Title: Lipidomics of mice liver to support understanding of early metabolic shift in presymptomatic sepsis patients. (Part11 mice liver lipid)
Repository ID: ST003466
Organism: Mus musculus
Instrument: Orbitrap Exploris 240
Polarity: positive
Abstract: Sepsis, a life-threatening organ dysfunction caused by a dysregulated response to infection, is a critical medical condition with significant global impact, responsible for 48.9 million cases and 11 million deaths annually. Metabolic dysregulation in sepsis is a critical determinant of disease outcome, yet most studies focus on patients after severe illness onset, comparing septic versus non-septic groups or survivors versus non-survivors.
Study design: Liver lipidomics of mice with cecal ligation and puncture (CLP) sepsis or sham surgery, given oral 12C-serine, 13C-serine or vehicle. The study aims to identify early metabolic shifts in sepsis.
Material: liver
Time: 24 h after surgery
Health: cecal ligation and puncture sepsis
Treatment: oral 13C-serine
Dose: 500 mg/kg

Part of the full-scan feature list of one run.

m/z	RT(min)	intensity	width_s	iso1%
892.333	13.44	1.5e5	6	-
1314.218	13.44	1.3e5	3	167
774.637	13.45	1.2e6	8	54
1066.991	13.45	3.1e5	5	-
1066.791	13.45	2.9e5	6	-
1078.601	13.45	2.8e5	5	-
783.873	13.45	2.6e5	5	-
901.667	13.45	2.5e5	6	102
1078.399	13.45	2.5e5	3	-
758.999	13.45	2.3e5	5	-
767.575	13.45	2.2e5	4	-
1090.610	13.45	2.2e5	3	-
1078.800	13.45	2.2e5	5	-
901.839	13.45	2.1e5	6	-
767.147	13.45	2.0e5	5	-
872.986	13.45	1.8e5	7	-
1079.002	13.45	1.7e5	5	-
759.141	13.45	1.6e5	5	-
750.851	13.45	1.6e5	5	-
758.711	13.45	1.5e5	5	-
1328.979	13.45	1.4e5	7	154
584.473	13.45	1.3e5	6	-
1090.207	13.46	3.7e5	5	-
1078.198	13.46	2.7e5	5	-
892.166	13.46	2.4e5	3	-
1113.426	13.46	2.3e5	5	-
1090.009	13.46	2.1e5	3	-
784.017	13.46	2.0e5	5	-
1300.210	13.46	2.0e5	6	-
783.730	13.46	2.0e5	4	-
911.676	13.46	1.8e5	5	-
382.316	13.46	1.2e5	7	-
580.567	13.47	4.2e5	4	57
602.549	13.47	3.7e5	4	61
1101.818	13.47	3.4e5	5	-
792.165	13.47	3.2e5	3	-
1090.409	13.47	3.2e5	3	-
800.598	13.47	2.7e5	3	-
911.345	13.47	2.5e5	6	72
1113.624	13.47	2.5e5	5	-
1067.392	13.47	2.1e5	4	-
921.185	13.47	2.1e5	4	99
1102.213	13.47	1.9e5	4	-
1387.272	13.47	1.9e5	3	-
1101.414	13.47	1.8e5	4	-
653.656	13.47	1.8e5	3	-
921.018	13.47	1.7e5	5	118
418.880	13.47	1.6e5	9	-
1358.001	13.47	1.4e5	4	-
304.896	13.47	1.2e5	8	-
606.582	13.47	1.2e5	3	-
767.003	13.47	1.2e5	4	-
1012.267	13.48	8.9e5	4	81
786.307	13.48	4.9e5	4	72
1026.283	13.48	4.6e5	4	95
990.187	13.48	4.3e5	4	85
989.190	13.48	3.4e5	4	-
1005.167	13.48	3.4e5	4	91
1113.225	13.48	2.8e5	3	-
1101.615	13.48	2.3e5	4	-
800.457	13.48	2.2e5	3	-
1124.831	13.48	2.1e5	3	-
1113.023	13.48	2.1e5	4	-
1113.826	13.48	2.0e5	3	-
1124.632	13.48	2.0e5	3	-
967.211	13.48	1.9e5	3	89
1358.252	13.48	1.7e5	4	-
792.306	13.48	1.7e5	5	-
911.181	13.48	1.6e5	4	129
800.744	13.48	1.3e5	4	-
808.750	13.48	1.3e5	3	-
798.637	13.48	1.2e5	3	-
1136.440	13.49	2.6e5	3	-
1136.642	13.49	2.5e5	5	-
792.020	13.49	2.2e5	5	-
1148.049	13.49	2.0e5	3	-
1125.233	13.49	2.0e5	5	-
800.313	13.49	2.0e5	4	-
1125.034	13.49	2.0e5	6	-
1137.043	13.49	1.9e5	4	-
930.692	13.49	1.7e5	5	121
808.891	13.49	1.6e5	5	-
778.582	13.49	1.5e5	5	-
1067.593	13.49	1.3e5	3	-
569.433	13.51	7.3e5	10	32
1148.251	13.51	3.1e5	5	-
1136.843	13.51	2.6e5	4	-
959.713	13.51	2.5e5	5	143
220.934	13.51	2.0e5	14	-
969.385	13.51	1.9e5	3	-
833.909	13.51	1.5e5	3	-
825.330	13.51	1.5e5	3	-
226.952	13.51	1.4e5	7	-
520.333	13.51	1.3e5	6	-
824.652	13.52	8.2e5	5	56
806.607	13.52	6.9e5	5	47
576.535	13.52	5.3e5	7	39
629.512	13.52	5.2e5	4	46
624.556	13.52	4.6e5	4	52
730.576	13.52	3.4e5	6	47
850.670	13.52	3.0e5	6	56
645.485	13.52	2.8e5	3	-
475.415	13.52	2.5e5	5	-
969.213	13.52	2.0e5	3	95
940.535	13.52	1.9e5	5	-
950.039	13.52	1.8e5	5	120
832.621	13.52	1.8e5	3	-
816.897	13.52	1.8e5	3	-
1148.448	13.52	1.7e5	3	-
825.475	13.52	1.6e5	3	-
514.395	13.52	1.5e5	10	-
626.235	13.52	1.5e5	9	-
1387.525	13.52	1.4e5	5	-
953.303	13.53	4.9e5	3	72
952.301	13.53	4.5e5	3	-
969.732	13.53	3.4e5	6	37
338.342	13.53	3.3e5	24	-
590.551	13.53	3.3e5	8	41
980.333	13.53	2.9e5	3	85
1171.666	13.53	2.7e5	3	-
817.189	13.53	2.5e5	5	-
841.914	13.53	2.4e5	4	-
978.760	13.53	2.4e5	13	-
979.227	13.53	2.3e5	4	-
1159.857	13.53	2.2e5	4	-
979.061	13.53	1.8e5	4	-
1160.058	13.53	1.4e5	5	-
1250.285	13.53	1.2e5	4	-
614.551	13.54	1.1e6	4	37
563.444	13.54	6.6e5	5	37
523.451	13.54	6.4e5	4	40
742.634	13.54	5.3e5	3	-
541.462	13.54	2.9e5	5	-
1194.885	13.54	2.4e5	3	-
1027.931	13.54	1.6e5	3	-
959.880	13.54	1.6e5	5	-
426.342	13.54	1.3e5	9	-
892.543	13.54	1.3e5	5	-
687.445	13.54	1.2e5	10	-
712.585	13.55	5.5e5	3	66
586.520	13.55	3.6e5	4	-
600.537	13.55	3.4e5	3	-
579.417	13.55	2.2e5	3	-
1017.923	13.55	2.1e5	3	-
782.575	13.55	1.6e5	5	-
759.515	13.55	1.6e5	3	-
753.314	13.55	1.5e5	3	-
995.349	13.56	6.0e5	3	84
1007.343	13.56	4.1e5	3	-
682.487	13.56	2.0e5	10	-
614.409	13.56	1.8e5	10	-
734.521	13.56	1.7e5	3	-
982.257	13.57	1.3e6	3	89
1022.379	13.57	8.6e5	3	100
1012.267	13.57	6.5e5	3	-
994.348	13.57	5.9e5	3	-
1026.283	13.57	4.7e5	3	-
610.184	13.57	2.5e5	12	-
388.254	13.57	1.7e5	10	-
992.812	13.57	1.6e5	10	-
1136.252	13.58	7.4e5	9	-
553.407	13.58	2.1e5	16	-
611.185	13.58	1.8e5	14	-
780.591	13.59	8.4e5	4	36
897.635	13.59	6.9e5	5	69
701.409	13.59	5.6e5	27	-
836.168	13.59	5.5e5	4	-
965.624	13.59	4.1e5	5	70
684.203	13.59	4.1e5	51	-
833.158	13.59	3.7e5	3	-
951.635	13.59	3.5e5	3	-
894.626	13.59	3.3e5	5	78
933.634	13.59	3.0e5	4	-
916.679	13.59	2.9e5	7	-
890.660	13.59	2.9e5	5	-
371.101	13.59	2.8e5	61	-
760.582	13.59	2.5e5	10	-
760.463	13.59	2.0e5	61	-
826.668	13.60	1.3e6	5	67
1167.254	13.60	1.2e6	3	66
903.654	13.60	1.1e6	5	62
877.638	13.60	6.1e5	5	59
971.643	13.60	4.4e5	4	-
983.714	13.60	4.1e5	5	-
1195.223	13.60	4.0e5	5	88
665.460	13.60	3.9e5	45	-
804.485	13.60	3.9e5	4	-
359.028	13.60	3.5e5	3	-
610.625	13.60	3.5e5	15	-
893.624	13.60	3.4e5	5	-
227.451	13.60	3.4e5	4	-
823.160	13.60	3.1e5	3	-
355.070	13.60	2.7e5	4	-
790.631	13.61	1.1e6	5	-
791.635	13.61	9.1e5	3	-
825.623	13.61	8.3e5	3	59
1135.255	13.61	7.1e5	10	-
1173.338	13.61	6.6e5	4	-
426.319	13.61	5.3e5	5	-
786.602	13.61	4.6e5	10	-
299.062	13.61	3.4e5	5	-
512.416	13.61	3.1e5	18	-
790.587	13.61	2.9e5	5	-
556.442	13.61	2.8e5	44	-
1206.790	13.61	2.5e5	5	-
716.437	13.61	2.5e5	10	-
686.202	13.61	2.2e5	6	-
965.784	13.61	2.2e5	25	-
432.280	13.61	1.9e5	82	-
732.589	13.62	3.9e5	7	-
871.623	13.62	3.2e5	3	-
558.421	13.62	1.9e5	19	-
924.269	13.64	1.1e6	4	89
693.565	13.64	7.4e5	3	46
838.628	13.64	4.3e5	6	-
274.274	13.64	2.4e5	12	-
928.268	13.64	2.3e5	3	-
952.299	13.64	2.2e5	2	-
836.622	13.64	1.5e5	3	-
1163.282	13.64	1.4e5	3	-
814.284	13.65	7.4e5	3	77
1134.254	13.65	6.8e5	10	-
614.572	13.65	6.3e5	3	36
628.588	13.65	5.5e5	3	35
1138.251	13.65	3.5e5	10	-
659.483	13.65	3.3e5	3	-
892.541	13.65	2.1e5	2	-
1253.941	13.65	1.9e5	3	-
1192.310	13.66	5.3e5	4	71
685.240	13.66	2.5e5	3	-
831.645	13.66	1.9e5	3	-
782.078	13.66	1.3e5	12	-
842.664	13.67	4.7e5	7	53
1191.313	13.67	4.0e5	3	-
684.238	13.67	3.1e5	3	-
651.532	13.67	2.2e5	3	-
350.254	13.67	1.6e5	22	-
992.812	13.67	1.4e5	15	-
1186.018	13.68	5.2e5	3	79
742.282	13.68	3.1e5	4	63
313.274	13.68	2.4e5	7	-
447.346	13.68	1.4e5	14	-
425.363	13.68	1.3e5	11	-
1251.284	13.68	1.2e5	5	-
782.607	13.69	3.9e5	4	70
756.591	13.69	3.1e5	5	-
1386.194	13.69	2.0e5	5	108
1443.257	13.69	2.0e5	4	129
682.180	13.69	1.4e5	8	-
1442.255	13.69	1.2e5	7	-
640.588	13.70	1.0e6	4	40
654.604	13.70	8.0e5	4	45
1212.034	13.70	4.4e5	3	80
668.616	13.70	3.5e5	5	54
577.518	13.70	3.1e5	4	-
520.486	13.70	1.6e5	22	-
992.739	13.70	1.4e5	14	-
884.713	13.70	1.2e5	5	-
1262.050	13.71	1.0e6	3	75
645.545	13.71	9.4e5	4	46
595.530	13.71	2.9e5	3	60
339.290	13.71	2.4e5	7	-
537.535	13.71	2.2e5	50	-
639.659	13.71	1.5e5	9	-
818.600	13.71	1.5e5	5	-
811.101	13.71	1.3e5	11	-
1020.844	13.71	1.2e5	15	-
1312.066	13.72	1.2e6	3	100
341.305	13.72	6.3e5	4	-
613.462	13.72	4.5e5	4	-
735.513	13.72	4.0e5	3	-
674.609	13.72	3.8e5	5	42
892.679	13.72	3.7e5	4	54
523.451	13.72	3.7e5	6	49
964.780	13.72	3.5e5	22	-
729.497	13.72	3.3e5	5	52
686.551	13.72	3.1e5	4	49
725.485	13.72	2.8e5	4	-
541.462	13.72	2.6e5	5	-
676.587	13.72	2.5e5	3	-
354.285	13.72	1.9e5	14	-
752.505	13.72	1.8e5	3	-
836.957	13.72	1.5e5	12	-
731.533	13.72	1.5e5	8	-
716.523	13.72	1.3e5	8	-
1006.721	13.72	1.3e5	15	-
614.409	13.72	1.2e5	10	-
499.314	13.72	1.2e5	13	-
688.585	13.73	1.2e6	4	43
1352.208	13.73	4.1e5	3	91
1297.144	13.73	3.4e5	3	101
1296.143	13.73	2.4e5	4	-
1288.065	13.73	2.2e5	3	-
797.486	13.73	2.2e5	3	-
1329.972	13.73	1.9e5	3	-
801.588	13.73	1.8e5	4	-
748.544	13.73	1.5e5	8	-
835.617	13.73	1.4e5	6	-
693.567	13.75	8.6e5	5	49
681.484	13.75	7.4e5	66	-
866.663	13.75	2.7e5	5	-
833.607	13.75	1.8e5	3	68
758.567	13.75	1.6e5	9	-
653.573	13.75	1.3e5	3	-
984.725	13.75	1.2e5	14	-
623.501	13.76	5.4e5	6	39
981.333	13.76	5.4e5	3	82
980.333	13.76	5.3e5	4	-
953.302	13.76	5.1e5	3	68
952.300	13.76	4.3e5	4	-
639.474	13.76	1.2e5	7	-
746.326	13.77	7.6e5	4	38
730.352	13.77	2.8e5	3	-
601.517	13.77	2.6e5	4	44
688.613	13.77	2.0e5	3	-
947.197	13.77	1.6e5	3	-
889.232	13.77	1.5e5	3	-
945.199	13.77	1.4e5	3	-
725.397	13.77	1.3e5	3	-
646.474	13.77	1.2e5	8	-
784.622	13.78	2.5e5	4	58
282.905	13.78	1.7e5	42	-
758.606	13.79	7.1e5	4	50
1059.256	13.79	2.0e5	6	84
1058.257	13.79	1.7e5	5	-
780.588	13.79	1.5e5	9	-
753.059	13.79	1.2e5	13	-
774.601	13.80	6.8e5	5	55
658.554	13.80	4.8e5	4	52
868.682	13.80	3.0e5	5	69
796.582	13.80	2.2e5	7	42
679.673	13.80	2.1e5	4	-
543.341	13.80	1.3e5	5	-
576.572	13.81	9.7e5	4	47
667.671	13.81	8.4e5	4	63
632.538	13.81	3.5e5	4	47
715.675	13.81	1.6e5	4	-
566.548	13.82	3.0e5	4	-
639.638	13.82	2.7e5	4	-
1236.177	13.83	1.1e6	7	120
1176.210	13.83	1.0e6	5	116
1292.239	13.83	9.8e5	3	114
1232.272	13.83	8.3e5	4	105
1264.204	13.83	4.3e5	3	117
1077.286	13.83	4.2e5	3	-
842.663	13.83	3.9e5	5	-
1087.160	13.83	3.3e5	3	97
706.497	13.83	3.2e5	6	-
837.681	13.83	2.9e5	5	61
1204.240	13.83	2.6e5	4	104
1086.159	13.83	2.6e5	4	-
848.637	13.83	2.3e5	4	38
1278.220	13.83	2.2e5	5	116
577.540	13.83	1.4e5	4	-
629.554	13.83	1.3e5	6	-
1264.062	13.84	4.5e5	3	107
694.634	13.84	4.3e5	4	52
950.802	13.84	3.4e5	5	58
603.535	13.84	3.1e5	4	41
341.305	13.84	3.0e5	4	-
711.516	13.84	2.7e5	5	-
922.771	13.84	2.1e5	6	71
337.274	13.84	2.0e5	4	-
621.547	13.84	1.9e5	3	-
756.634	13.84	1.8e5	12	-
927.729	13.84	1.6e5	5	-
978.834	13.84	1.6e5	5	-
701.486	13.84	1.3e5	3	-
1305.975	13.84	1.2e5	3	-
806.647	13.86	7.8e5	4	63
784.666	13.86	7.1e5	4	71
685.517	13.86	5.4e5	4	49
789.684	13.86	5.2e5	5	48
610.184	13.86	3.1e5	36	-
706.635	13.86	2.3e5	3	-
628.552	13.86	1.8e5	14	-
955.758	13.86	1.8e5	5	-
956.761	13.86	1.7e5	4	-
728.495	13.86	1.7e5	37	-
759.900	13.86	1.6e5	15	-
1083.255	13.87	2.5e5	4	95
418.880	13.87	1.3e5	36	-
1447.379	13.87	1.2e5	3	-
684.569	13.89	1.3e6	3	50
698.256	13.89	8.7e5	6	63
705.688	13.89	6.1e5	4	65
691.674	13.89	2.4e5	3	-
693.687	13.90	8.1e5	4	-
1102.316	13.90	2.0e5	2	-
602.587	13.91	7.0e5	4	54
827.700	13.91	3.7e5	5	77
856.641	13.91	1.9e5	3	-
408.368	13.91	1.6e5	22	-
463.131	13.91	1.2e5	16	-
1074.286	13.92	9.3e5	4	87
1130.348	13.92	5.2e5	3	102
1221.162	13.92	4.7e5	4	101
1247.357	13.92	4.1e5	3	-
781.579	13.92	3.0e5	5	-
702.413	13.92	2.7e5	22	-
